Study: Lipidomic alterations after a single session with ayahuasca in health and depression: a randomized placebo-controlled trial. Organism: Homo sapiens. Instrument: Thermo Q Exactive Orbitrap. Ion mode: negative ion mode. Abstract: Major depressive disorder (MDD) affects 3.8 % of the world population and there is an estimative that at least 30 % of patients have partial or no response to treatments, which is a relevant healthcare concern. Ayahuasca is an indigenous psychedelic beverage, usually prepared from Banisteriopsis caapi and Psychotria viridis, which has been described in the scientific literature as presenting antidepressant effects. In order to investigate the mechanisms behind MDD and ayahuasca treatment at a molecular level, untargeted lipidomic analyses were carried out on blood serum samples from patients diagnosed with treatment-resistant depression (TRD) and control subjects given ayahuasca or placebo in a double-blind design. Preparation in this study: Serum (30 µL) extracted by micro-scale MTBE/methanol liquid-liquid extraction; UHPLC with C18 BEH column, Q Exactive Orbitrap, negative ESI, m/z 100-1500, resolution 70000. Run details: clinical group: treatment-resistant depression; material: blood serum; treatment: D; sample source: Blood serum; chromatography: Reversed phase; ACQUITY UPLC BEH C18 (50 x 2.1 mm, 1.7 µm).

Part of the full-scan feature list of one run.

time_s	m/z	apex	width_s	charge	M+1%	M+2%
806	285.0261	8.8e5	20	-	-	-
806	656.9548	6.0e5	10	-	-	-
806	270.9261	6.0e5	12	-	-	-
806	238.9895	5.2e5	14	-	-	-
806	650.9510	5.0e5	12	-	-	-
807	518.0059	7.6e5	15	-	-	-
807	203.0296	7.3e5	20	-	-	-
807	334.9702	6.8e5	11	-	-	-
807	203.9827	5.4e5	23	-	-	-
807	554.9716	5.3e5	15	-	-	-
807	558.9882	5.2e5	12	-	-	-
807	434.9479	4.6e5	12	-	-	-
807	748.9206	4.5e5	7	-	-	-
808	538.9984	6.4e6	15	1	20	-
808	187.0098	1.7e6	17	-	-	-
808	365.0315	1.6e6	19	-	-	-
808	568.9480	1.4e6	9	-	-	-
808	703.0047	9.5e5	17	-	-	-
808	574.9504	9.0e5	7	1	41	28
808	501.0262	6.9e5	9	-	-	-
808	778.9910	6.9e5	13	-	-	-
808	396.9830	6.4e5	17	-	-	-
808	217.0171	5.8e5	28	-	-	-
808	682.9713	5.3e5	9	-	-	-
808	352.9447	5.2e5	7	-	-	-
808	605.0238	5.2e5	13	1	33	-
808	456.9955	1.4e7	17	1	15	4
808	220.9958	5.0e6	26	-	-	-
808	300.0095	2.8e6	25	1	26	-
808	217.0140	1.3e6	28	-	-	-
808	447.0349	6.3e5	18	-	-	-
808	216.9886	6.3e5	15	-	-	-
808	379.0034	6.0e5	11	-	-	-
808	428.9150	5.2e5	10	-	-	-
808	314.9802	5.0e5	20	-	-	-
809	374.9921	3.5e7	17	1	11	2
809	359.0147	1.2e7	15	1	21	14
809	283.0286	5.6e6	23	1	17	3
809	441.0177	3.3e6	15	1	23	15
809	517.0037	3.3e6	13	-	-	-
809	599.0070	1.5e6	13	-	-	-
809	523.0208	1.3e6	15	-	-	-
809	690.9706	1.1e6	13	-	-	-
809	343.0370	1.1e6	17	-	-	-
809	772.9738	9.6e5	14	-	-	-
809	519.0016	4.8e5	13	-	-	-
809	472.9692	4.5e5	13	-	-	-
810	201.0255	3.8e7	26	1	10	14
810	532.9814	5.5e6	16	1	19	-
810	614.9846	5.1e6	14	1	20	5
810	696.9876	2.0e6	15	1	27	-
810	778.5876	9.6e5	4	1	67	-
810	686.5685	9.6e5	4	-	-	-
810	681.0102	9.4e5	9	-	-	-
810	659.5499	8.5e5	4	-	-	-
810	775.6126	7.4e5	9	1	57	-
810	674.9931	5.9e5	12	1	30	-
810	217.0029	2.2e8	28	1	7	1
810	854.9765	4.7e5	13	-	-	-
811	378.9850	1.6e6	15	-	-	-
812	600.0092	4.7e5	12	-	-	-
813	216.9201	5.4e5	15	-	-	-
814	216.9944	1.1e6	17	-	-	-
814	174.9924	4.9e5	21	-	-	-
815	219.0070	2.5e6	27	-	-	-
815	217.0898	5.5e5	7	-	-	-
816	217.0117	1.1e6	21	-	-	-
816	264.9462	4.5e5	17	-	-	-
817	224.9928	5.3e5	21	-	-	-
820	132.8678	9.8e5	15	-	-	-
822	134.8650	5.3e5	13	-	-	-
826	276.9312	7.8e5	6	-	-	-
826	194.9280	6.9e5	7	-	-	-
827	254.9493	8.7e5	7	-	-	-
830	146.9659	1.5e7	13	-	-	-
